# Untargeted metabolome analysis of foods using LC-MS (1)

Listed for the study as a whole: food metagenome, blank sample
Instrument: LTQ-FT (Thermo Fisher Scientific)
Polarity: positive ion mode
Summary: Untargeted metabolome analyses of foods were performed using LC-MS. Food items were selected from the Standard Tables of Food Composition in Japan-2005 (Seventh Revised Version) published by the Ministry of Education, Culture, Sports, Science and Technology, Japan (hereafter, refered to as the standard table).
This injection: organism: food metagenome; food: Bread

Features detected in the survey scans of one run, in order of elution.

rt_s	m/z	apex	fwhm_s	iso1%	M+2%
3281	321.159	4.5e4	37	-	-
3281	478.212	3.4e4	25	-	-
3281	353.149	2.2e4	37	-	-
3281	480.228	1.8e4	21	-	-
3287	890.811	7.0e4	18	140	-
3287	979.918	2.0e4	27	-	-
3287	413.300	1.8e4	46	-	-
3287	959.654	1.3e4	36	-	-
3292	828.777	6.6e4	18	120	-
3292	979.525	3.3e4	33	-	-
3292	979.322	3.2e4	36	-	-
3292	979.724	2.5e4	28	-	-
3292	979.118	2.1e4	28	-	-
3296	394.607	1.4e4	46	-	-
3299	395.290	8.0e4	20	24	-
3299	1006.142	9.4e3	40	-	-
3308	962.234	1.6e4	31	-	-
3308	584.357	1.2e4	18	-	-
3312	545.380	5.7e4	28	34	-
3315	523.338	2.3e4	27	-	-
3315	1005.731	2.0e4	27	-	-
3315	369.311	1.1e4	19	-	-
3317	789.545	3.2e4	148	-	-
3317	1005.539	2.0e4	59	-	-
3321	420.296	2.6e4	17	-	-
3321	552.329	1.5e4	19	-	-
3324	765.454	1.1e4	43	-	-
3324	367.247	1.1e4	14	-	-
3327	385.342	3.4e4	18	-	-
3327	790.544	1.0e4	69	-	-
3331	610.301	4.4e4	21	38	-
3331	393.273	9.9e3	15	-	-
3335	524.372	2.0e4	113	-	-
3335	920.758	9.5e3	28	-	-
3335	765.463	9.4e3	28	-	-
3339	563.829	1.2e4	51	-	-
3344	790.570	2.7e4	20	-	-
3344	1005.937	1.6e4	40	-	-
3344	748.637	1.3e4	62	-	-
3344	403.352	1.2e4	27	-	-
3349	1042.852	2.7e4	18	-	-
3355	1043.524	4.5e4	18	-	-
3355	519.210	1.2e4	80	-	-
3359	1005.527	2.0e4	46	-	-
3359	415.315	1.3e4	36	-	-
3363	713.397	2.0e4	16	-	-
3363	1005.130	1.3e4	51	-	-
3363	838.568	8.2e3	19	-	-
3367	568.324	1.4e4	42	-	-
3371	762.521	9.8e3	31	-	-
3371	654.825	9.5e3	26	-	-
3374	552.330	4.2e4	19	-	-
3374	1005.725	1.5e4	98	-	-
3374	1037.218	1.2e4	19	-	-
3374	290.196	8.8e3	58	-	-
3377	377.280	3.7e4	19	-	-
3377	881.116	2.4e4	16	74	-
3381	576.318	2.8e4	23	-	-
3381	881.787	2.5e4	16	-	-
3381	375.322	2.2e4	16	-	-
3381	1120.597	1.2e4	38	-	-
3386	790.552	1.2e4	41	-	-
3386	1005.927	1.0e4	33	-	-
3390	1006.143	1.2e4	23	-	-
3390	747.085	9.8e3	31	-	-
3393	675.539	8.1e3	80	-	-
3397	393.274	5.9e4	30	-	-
3397	397.306	5.3e4	43	26	-
3410	783.507	4.3e4	15	-	-
3410	750.203	2.7e4	30	-	-
3410	771.490	2.4e4	17	-	-
3410	737.490	2.4e4	23	-	-
3410	785.528	2.2e4	23	-	-
3410	399.321	2.2e4	34	-	-
3410	741.520	1.7e4	14	-	-
3410	755.490	1.6e4	23	-	-
3410	787.551	1.4e4	17	-	-
3410	379.430	1.2e4	11	-	-
3413	379.252	4.7e4	26	-	-
3413	801.530	4.0e4	30	55	-
3413	769.538	3.1e4	26	-	-
3413	612.643	3.0e4	34	-	-
3413	614.738	2.9e4	37	-	-
3413	753.473	2.6e4	20	-	-
3413	517.717	2.5e4	38	-	-
3413	379.361	2.4e4	23	-	-
3413	967.410	2.2e4	41	-	-
3413	562.071	2.2e4	38	-	-
3413	379.229	2.2e4	23	-	-
3413	681.470	2.2e4	23	-	-
3413	379.160	1.3e4	17	-	-
3413	379.389	1.2e4	23	-	-
3413	705.543	1.2e4	20	-	-
3413	379.443	1.2e4	23	-	-
3413	379.188	1.1e4	17	-	-
3415	562.950	3.9e4	30	-	-
3415	964.819	3.8e4	30	-	-
3415	962.233	2.9e4	30	-	-
3415	959.676	2.7e4	23	-	-
3415	677.017	2.7e4	30	-	-
3415	747.088	2.6e4	20	-	-
3415	723.514	2.6e4	23	-	-
3415	721.498	2.3e4	14	-	-
3415	786.535	2.0e4	20	-	-
3415	610.563	2.0e4	26	-	-
3415	847.058	1.9e4	26	-	-
3415	518.839	1.7e4	24	-	-
3415	839.165	1.6e4	20	-	-
3415	563.833	1.4e4	39	-	-
3415	838.551	1.1e4	43	-	-
3415	790.545	1.1e4	65	-	-
3418	739.514	3.5e4	30	46	-
3418	767.526	2.8e4	20	-	-
3418	379.215	2.2e4	23	-	-
3418	681.464	2.0e4	20	-	-
3418	751.538	1.9e4	17	-	-
3418	799.500	1.6e4	17	-	-
3418	379.403	1.3e4	20	-	-
3418	379.173	1.2e4	20	-	-
3418	613.689	1.1e4	71	-	-
3421	1122.355	1.8e4	12	-	-
3421	379.202	1.2e4	20	-	-
3421	379.417	9.2e3	23	-	-
3424	974.128	3.3e4	76	-	-
3424	375.318	1.2e4	12	-	-
3427	365.316	5.7e4	19	22	-
3427	784.587	3.3e4	11	-	-
3434	334.295	2.5e4	18	-	-
3434	393.275	8.3e3	28	-	-
3439	973.524	4.4e4	79	-	-
3439	973.322	3.3e4	77	36	-
3439	959.514	1.5e4	34	-	-
3444	610.302	7.3e4	21	43	-
3444	568.329	8.7e3	31	-	-
3448	359.326	7.4e4	24	22	-
3448	543.364	5.4e4	43	31	-
3448	973.726	4.0e4	94	-	-
3448	973.128	1.4e4	71	-	-
3448	959.124	1.2e4	35	-	-
3452	973.928	3.1e4	98	-	-
3452	363.301	1.9e4	16	-	-
3455	843.093	1.5e4	37	-	-
3458	762.526	1.0e4	124	-	-
3458	419.170	9.2e3	15	-	-
3458	550.315	8.9e3	35	-	-
3458	974.529	8.1e3	43	-	-
3464	436.326	6.1e4	22	25	-
3464	443.240	2.2e4	22	-	-
3464	962.231	1.4e4	36	-	-
3464	519.210	1.2e4	132	-	-
3467	831.543	9.0e4	16	49	-
3467	269.174	6.4e4	22	15	-
3467	387.274	5.6e4	19	19	-
3467	351.252	4.5e4	20	-	-
3467	809.562	3.2e4	13	44	-
3467	450.342	2.5e4	22	-	-
3467	885.788	2.4e4	22	144	-
3467	287.185	1.4e4	20	-	-
3467	967.406	1.3e4	158	-	-
3467	562.071	1.3e4	20	-	-
3467	901.456	1.3e4	18	-	-
3467	547.396	1.0e4	26	-	-
3467	394.613	9.7e3	28	-	-
3467	536.378	9.2e3	17	-	-
3467	673.228	9.0e3	20	-	-
3470	512.298	3.9e4	20	25	-
3470	765.561	3.7e4	17	-	-
3470	552.328	3.6e4	28	33	-
3470	393.311	2.6e4	20	-	-
3470	520.341	1.1e4	19	-	-
3470	974.321	9.0e3	27	-	-
3470	545.288	8.4e3	17	-	-
3474	552.331	4.0e4	28	30	-
3481	575.247	5.4e4	20	65	-
3481	1149.488	4.2e4	12	62	-
3481	383.327	2.4e4	27	30	-
3481	527.368	1.6e4	31	-	-
3481	318.191	7.8e3	119	-	-
3483	974.333	8.7e3	35	-	-
3486	348.200	1.3e4	24	-	-
3486	399.322	1.1e4	20	-	-
3489	528.332	2.2e4	21	-	-
3489	395.290	1.6e4	20	-	-
3489	359.326	8.0e3	15	-	-
3494	397.306	5.5e4	36	23	-
3494	554.345	5.2e4	21	36	-
3494	866.785	8.4e3	29	-	-
3498	1138.100	3.9e4	39	77	-
3498	713.394	2.2e4	16	-	-
3498	484.302	1.5e4	17	-	-
3498	363.300	1.3e4	12	-	-
3498	747.082	8.5e3	45	-	-
3501	381.311	6.6e4	20	24	-
3501	1137.846	2.8e4	30	132	-
3506	334.295	2.3e4	18	-	-
3506	790.555	9.0e3	74	-	-
3510	408.395	1.0e4	18	-	-
3516	361.284	1.3e4	18	-	-
3516	393.274	1.2e4	34	-	-
3516	765.458	9.4e3	78	-	-
